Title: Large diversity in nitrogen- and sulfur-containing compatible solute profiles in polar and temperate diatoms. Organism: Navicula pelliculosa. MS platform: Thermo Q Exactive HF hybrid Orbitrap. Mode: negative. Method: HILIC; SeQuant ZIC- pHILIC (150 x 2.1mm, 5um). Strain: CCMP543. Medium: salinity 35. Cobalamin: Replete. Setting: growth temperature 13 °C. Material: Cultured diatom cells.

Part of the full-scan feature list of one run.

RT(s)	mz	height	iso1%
1184	61.027	2.7e5	-
1184	72.992	2.1e5	-
1184	94.004	1.5e5	-
1184	135.055	1.4e5	-
1185	91.021	1.7e5	-
1185	94.992	1.4e5	-
1189	61.998	1.8e5	-
1189	201.078	1.3e5	-
1190	61.115	6.3e5	-
1190	60.869	5.8e5	-
1190	188.954	1.7e5	-
1190	114.935	1.4e5	-
1191	108.019	5.7e5	-
1191	110.043	2.1e5	-
1191	120.019	2.1e5	-
1191	67.029	2.0e5	-
1191	127.050	1.8e5	-
1191	108.056	1.6e5	-
1191	121.028	1.5e5	-
1191	138.030	1.4e5	-
1191	117.018	1.3e5	-
1191	98.035	1.3e5	-
1192	61.005	2.3e5	-
1192	256.947	8.5e4	-
1193	192.972	1.3e5	-
1193	112.039	1.2e5	-
1194	206.163	1.2e5	-
1194	141.001	1.1e5	-
1195	71.013	1.3e5	-
1198	84.008	1.7e5	-
1198	174.974	9.8e4	-
1198	61.005	2.4e5	-
1198	60.974	1.5e5	-
1199	61.027	3.1e5	-
1200	246.930	1.0e5	-
1201	60.979	1.7e5	-
1202	66.009	6.5e5	-
1202	86.024	5.6e5	-
1202	124.051	5.4e5	-
1202	175.062	5.2e5	-
1202	99.019	3.9e5	-
1202	97.040	3.5e5	-
1202	111.055	3.3e5	-
1202	140.046	2.4e5	-
1202	94.029	2.1e5	-
1202	164.046	2.0e5	-
1202	123.019	2.0e5	-
1202	69.008	1.9e5	-
1202	190.073	1.7e5	-
1202	100.039	1.6e5	-
1202	136.939	1.5e5	-
1202	139.050	1.5e5	-
1202	198.078	1.4e5	-
1202	115.039	1.2e5	-
1203	191.093	1.2e5	-
1203	280.906	1.0e5	-
1204	61.998	1.8e5	-
1204	166.054	1.3e5	-
1204	256.947	1.2e5	-
1205	72.008	1.4e5	-
1207	114.935	1.2e5	-
1207	96.969	1.0e5	-
1207	214.933	1.0e5	-
1208	89.023	1.5e5	-
1208	148.952	6.8e4	-
1209	214.081	2.3e5	-
1209	206.163	8.8e4	-
1211	87.044	1.1e5	-
1212	134.071	1.4e5	-
1212	98.035	1.3e5	-
1212	94.029	1.7e5	-
1212	100.039	1.5e5	-
1212	192.972	1.2e5	-
1212	84.008	1.1e5	-
1213	272.925	1.7e5	-
1215	190.974	3.0e5	-
1216	135.944	1.5e5	-
1216	94.992	1.4e5	-
1216	112.985	9.0e4	-
1217	157.011	1.2e5	-
1218	71.013	1.3e5	-
1219	202.073	2.3e5	-
1219	156.056	1.4e5	-
1220	113.023	8.8e4	-
1221	228.070	9.7e4	-
1222	100.985	2.5e5	-
1222	214.080	2.3e5	-
1222	256.947	1.3e5	-
1225	171.012	1.1e5	-
1226	60.957	3.1e5	-
1226	198.956	1.1e5	-
1227	227.444	2.1e5	-
1227	337.906	1.3e5	-
1228	213.074	2.1e5	-
1229	60.869	5.2e5	-
1229	280.906	1.4e5	-
1230	61.005	2.6e5	-
1230	72.992	1.6e5	-
1230	188.057	9.1e4	-
1231	89.013	2.6e5	-
1231	184.062	1.2e5	-
1231	143.107	1.1e5	-
1231	82.040	6.0e5	-
1231	175.062	5.4e5	-
1231	65.997	5.1e5	-
1231	108.019	5.0e5	-
1231	111.019	4.2e5	-
1231	111.055	3.9e5	-
1231	121.040	3.9e5	-
1231	125.035	3.7e5	-
1231	139.050	3.1e5	-
1231	61.027	2.8e5	-
1231	134.071	2.7e5	-
1231	216.089	2.4e5	-
1231	172.062	2.3e5	-
1231	123.019	2.3e5	-
1231	190.073	2.2e5	-
1231	84.008	2.1e5	-
1231	140.046	2.0e5	-
1231	135.055	2.0e5	-
1231	138.030	2.0e5	-
1231	135.030	2.0e5	-
1231	201.078	1.8e5	-
1231	205.073	1.5e5	-
1231	164.046	1.5e5	-
1231	191.057	1.4e5	-
1231	108.056	1.1e5	-
1232	206.952	2.9e5	-
1232	113.035	1.9e5	-
1232	183.067	1.5e5	-
1232	210.078	1.3e5	-
1233	90.009	4.3e5	-
1233	141.001	1.4e5	-
1233	118.941	9.8e4	-
1234	228.089	1.9e5	-
1234	119.060	1.3e5	-
1235	64.000	1.8e5	-
1236	61.017	6.0e5	-
1237	171.012	1.5e5	-
1238	112.039	1.4e5	-
1240	136.939	1.6e5	-
1241	256.947	1.2e5	-
1242	60.981	4.2e5	-
1242	157.123	2.0e5	-
1242	143.107	1.4e5	-
1242	230.967	1.2e5	-
1243	61.115	6.4e5	-
1243	60.869	5.7e5	-
1243	140.965	3.7e5	-
1243	67.029	2.2e5	-
1243	95.979	1.1e5	-
1244	61.027	2.7e5	-
1245	75.993	3.6e5	-
1245	71.013	1.6e5	-
1245	60.979	2.5e5	-
1245	191.975	1.7e5	-
1245	141.030	1.1e5	-
1245	89.023	1.0e5	-
1246	156.942	2.3e5	-
1246	135.944	1.1e5	-
1248	97.040	3.5e5	-
1248	60.974	1.9e5	-
1248	110.024	1.8e5	-
1248	61.010	1.8e5	-
1248	94.004	1.1e5	-
1250	119.024	5.3e5	-
1250	186.078	5.1e5	-
1250	107.043	4.9e5	-
1250	147.067	4.8e5	-
1250	160.051	4.8e5	-
1250	161.046	4.7e5	-
1250	173.046	4.6e5	-
1250	144.056	4.5e5	-
1250	172.062	4.3e5	-
1250	146.072	4.2e5	-
1250	187.062	4.1e5	-
1250	198.078	3.7e5	-
1250	89.013	2.9e5	-
1250	216.089	2.6e5	-
1250	108.039	2.2e5	-
1250	61.005	2.0e5	-
1250	138.030	2.0e5	-
1250	185.083	2.0e5	-
1250	123.019	1.9e5	-
1250	110.043	1.8e5	-
1250	119.060	1.7e5	-
1250	100.039	1.5e5	-
1250	117.019	1.1e5	-
1251	61.017	5.4e5	-
1251	121.028	1.7e5	-
1251	88.003	1.1e5	-
1251	265.910	1.0e5	-
1252	148.952	1.1e5	-
1255	61.004	3.2e5	-
1256	61.998	2.2e5	-
1257	61.004	2.8e5	-
1258	283.265	1.6e5	-
1258	118.941	9.3e4	-
1259	172.976	2.9e5	-
1259	61.027	2.7e5	-
1259	72.992	1.8e5	-
1259	164.082	1.4e5	-
1260	88.003	1.4e5	-
1260	96.969	1.1e5	-
1260	134.981	2.3e5	-
1260	114.935	1.1e5	-
1261	165.077	1.5e5	-
1261	89.023	1.1e5	-
1262	61.027	3.3e5	-
1262	280.906	1.3e5	-
1263	193.073	1.2e5	-
1264	214.081	1.7e5	-
1264	185.083	8.9e4	-
1265	228.089	9.9e4	-
1266	76.990	4.1e5	-
1266	60.957	3.4e5	-
1266	61.037	1.8e5	-
1266	101.060	1.0e5	-
1267	95.024	5.2e5	-
1267	60.947	3.9e5	-
1267	189.078	3.2e5	-
1267	128.034	1.1e5	-
1267	168.041	1.0e5	-
1268	97.040	3.6e5	-
1268	138.066	3.4e5	-
1268	150.030	2.3e5	-
1268	96.969	1.1e5	-
1269	71.013	1.7e5	-
1270	127.050	1.9e5	-
1270	121.028	1.5e5	-
1271	96.056	2.3e5	-
1272	159.067	5.8e5	-
1272	108.019	5.8e5	-
1272	123.055	5.8e5	-
1272	121.040	5.5e5	-
1272	171.067	5.5e5	-
1272	157.051	5.4e5	-
1272	149.046	5.3e5	-
1272	162.067	4.9e5	-
1272	90.009	4.0e5	-
1272	202.073	2.8e5	-
1272	164.046	2.7e5	-
1272	67.029	2.3e5	-
1272	72.992	2.3e5	-
1272	173.083	2.2e5	-
1272	179.057	2.1e5	-
1272	201.078	1.9e5	-
1272	151.050	1.5e5	-
1272	174.974	1.1e5	-
1273	89.013	2.5e5	-
1273	135.030	1.5e5	-
1273	191.093	1.3e5	-
1274	227.445	2.1e5	-
1275	61.036	3.6e5	-
1275	256.947	1.2e5	-
1275	61.027	3.1e5	-
1275	60.957	3.0e5	-
1275	135.944	1.1e5	-
1276	173.977	1.1e5	-
1277	61.004	3.8e5	-
1278	272.925	2.2e5	-
1278	165.019	1.0e5	-
1279	94.992	1.8e5	-
1279	84.008	1.7e5	-
1279	91.021	9.8e4	-
1280	148.961	4.4e5	-
1280	89.023	9.0e4	-
1281	64.000	1.8e5	-
1282	60.869	5.2e5	-
1282	158.008	4.7e5	-
1282	214.081	2.1e5	-
1283	246.930	1.1e5	-
1284	206.163	1.4e5	-
1284	142.040	1.1e5	-
1284	115.003	7.0e4	-
1286	188.954	1.9e5	-
1286	115.039	1.7e5	-
1286	96.969	1.2e5	-
1287	61.017	3.4e5	-
1287	61.005	2.4e5	-
1288	61.027	2.8e5	-
1288	180.958	2.3e5	-
1289	61.004	3.5e5	-
1289	173.083	1.5e5	-
1289	192.972	1.4e5	-
